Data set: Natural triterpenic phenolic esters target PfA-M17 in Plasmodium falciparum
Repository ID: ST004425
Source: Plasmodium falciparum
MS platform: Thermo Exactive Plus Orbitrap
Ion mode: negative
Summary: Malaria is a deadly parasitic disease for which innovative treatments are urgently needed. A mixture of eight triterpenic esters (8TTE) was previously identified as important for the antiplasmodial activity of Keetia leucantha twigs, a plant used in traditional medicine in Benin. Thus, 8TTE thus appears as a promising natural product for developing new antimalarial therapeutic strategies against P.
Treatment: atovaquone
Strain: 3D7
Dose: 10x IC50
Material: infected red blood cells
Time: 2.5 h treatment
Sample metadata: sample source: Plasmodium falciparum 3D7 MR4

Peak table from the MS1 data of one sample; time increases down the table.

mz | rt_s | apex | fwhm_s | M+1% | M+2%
258.133 | 895 | 4.2e5 | 26 | - | -
386.253 | 896 | 2.0e6 | 5 | 23 | -
390.248 | 896 | 5.1e5 | 6 | 22 | -
264.136 | 897 | 3.3e6 | 16 | - | -
266.133 | 897 | 1.1e6 | 16 | 13 | -
139.076 | 897 | 8.6e5 | 8 | - | -
165.018 | 897 | 4.0e6 | 2 | - | -
191.092 | 897 | 3.4e6 | 14 | - | -
226.144 | 897 | 2.3e6 | 7 | 14 | -
214.180 | 898 | 3.2e6 | 9 | - | -
286.165 | 898 | 1.2e6 | 7 | 16 | -
200.985 | 899 | 5.1e5 | 5 | - | -
166.022 | 900 | 8.9e5 | 5 | 13 | -
144.102 | 900 | 5.2e5 | 18 | - | -
204.123 | 900 | 4.6e5 | 14 | 12 | -
303.191 | 901 | 2.6e6 | 14 | - | -
159.105 | 901 | 4.8e5 | 3 | - | -
191.019 | 903 | 3.2e6 | 12 | - | -
174.084 | 903 | 2.1e6 | 2 | - | -
243.170 | 903 | 6.0e5 | 31 | - | -
331.259 | 903 | 4.7e5 | 10 | 19 | -
304.194 | 903 | 4.0e5 | 14 | - | -
345.274 | 903 | 2.7e6 | 8 | 19 | -
187.097 | 903 | 1.8e6 | 6 | - | -
258.206 | 903 | 1.1e6 | 10 | 14 | -
285.253 | 903 | 3.8e5 | 10 | 17 | -
144.066 | 904 | 4.1e6 | 2 | 5 | -
333.191 | 904 | 5.6e5 | 6 | 21 | -
347.170 | 905 | 2.0e6 | 5 | 20 | -
402.248 | 905 | 1.6e6 | 7 | 21 | -
247.118 | 905 | 7.7e5 | 7 | 12 | -
374.253 | 905 | 4.5e5 | 9 | 15 | -
371.026 | 905 | 4.0e5 | 6 | - | -
146.090 | 906 | 3.5e6 | 7 | 4 | -
143.071 | 906 | 2.7e6 | 9 | 9 | 19
320.061 | 906 | 1.5e6 | 6 | 13 | -
319.175 | 906 | 1.1e6 | 5 | 15 | -
173.077 | 906 | 7.4e5 | 6 | 9 | -
406.243 | 906 | 6.7e5 | 9 | - | -
173.085 | 906 | 5.3e5 | 7 | - | -
225.112 | 907 | 2.4e6 | 6 | 13 | -
170.082 | 907 | 1.3e6 | 2 | - | -
188.092 | 910 | 3.7e6 | 6 | 9 | -
156.945 | 910 | 3.2e6 | 12 | - | -
214.180 | 910 | 2.7e6 | 6 | - | -
287.196 | 910 | 6.7e5 | 9 | 16 | -
168.102 | 910 | 4.7e5 | 9 | - | -
217.071 | 911 | 3.4e6 | 2 | 11 | -
173.085 | 911 | 4.4e5 | 5 | - | -
201.076 | 911 | 3.8e5 | 6 | - | -
300.180 | 911 | 6.4e5 | 8 | 18 | -
156.945 | 912 | 3.0e6 | 5 | - | -
159.066 | 912 | 2.1e6 | 2 | - | -
256.227 | 912 | 8.7e5 | 12 | 16 | -
189.076 | 912 | 9.3e5 | 6 | 8 | -
304.552 | 912 | 7.2e5 | 5 | 20 | -
610.110 | 912 | 5.7e5 | 6 | 24 | -
202.108 | 913 | 1.2e6 | 8 | 9 | -
142.123 | 913 | 1.1e6 | 16 | 9 | -
142.087 | 913 | 6.0e5 | 9 | 9 | -
128.108 | 913 | 5.7e5 | 6 | - | -
159.066 | 914 | 3.0e6 | 5 | 9 | -
129.055 | 914 | 4.4e5 | 6 | - | -
191.092 | 915 | 2.6e6 | 2 | - | -
172.097 | 915 | 1.6e6 | 13 | 9 | -
284.222 | 915 | 3.2e6 | 8 | 17 | -
274.165 | 916 | 4.0e6 | 14 | 14 | -
137.024 | 916 | 2.7e6 | 2 | - | -
302.232 | 916 | 8.0e5 | 8 | 16 | -
250.120 | 916 | 4.4e5 | 12 | 14 | -
270.206 | 917 | 7.0e5 | 19 | 16 | -
300.217 | 918 | 1.0e6 | 8 | 19 | -
187.097 | 918 | 4.1e6 | 6 | 9 | -
137.024 | 918 | 3.5e6 | 3 | 8 | -
481.975 | 918 | 3.2e6 | 6 | 10 | 3
169.086 | 918 | 5.6e5 | 6 | 9 | -
328.248 | 919 | 3.6e6 | 10 | 20 | 2
279.147 | 919 | 4.2e5 | 10 | - | -
226.144 | 919 | 2.9e6 | 3 | - | -
171.066 | 919 | 1.4e6 | 6 | 9 | -
137.060 | 919 | 4.9e5 | 9 | 9 | -
465.980 | 920 | 8.0e5 | 5 | 11 | -
203.092 | 920 | 5.3e5 | 16 | 10 | -
266.115 | 920 | 9.0e5 | 6 | 10 | 32
230.139 | 920 | 6.9e5 | 8 | 13 | -
262.120 | 920 | 3.9e5 | 9 | - | -
247.173 | 921 | 4.0e6 | 4 | - | -
290.160 | 921 | 1.3e6 | 7 | 14 | -
182.118 | 921 | 7.4e5 | 9 | 11 | -
286.165 | 922 | 1.8e6 | 14 | 15 | 3
246.165 | 922 | 5.7e5 | 8 | - | -
375.248 | 922 | 5.4e5 | 7 | 19 | -
174.952 | 922 | 4.0e5 | 10 | - | -
226.144 | 922 | 3.9e6 | 9 | 14 | -
420.259 | 922 | 8.6e5 | 14 | 23 | -
307.194 | 922 | 4.2e5 | 11 | - | -
404.264 | 923 | 3.8e5 | 8 | 26 | -
406.279 | 923 | 5.0e5 | 13 | 18 | -
306.191 | 924 | 2.8e6 | 11 | - | -
390.248 | 924 | 2.3e6 | 6 | 19 | -
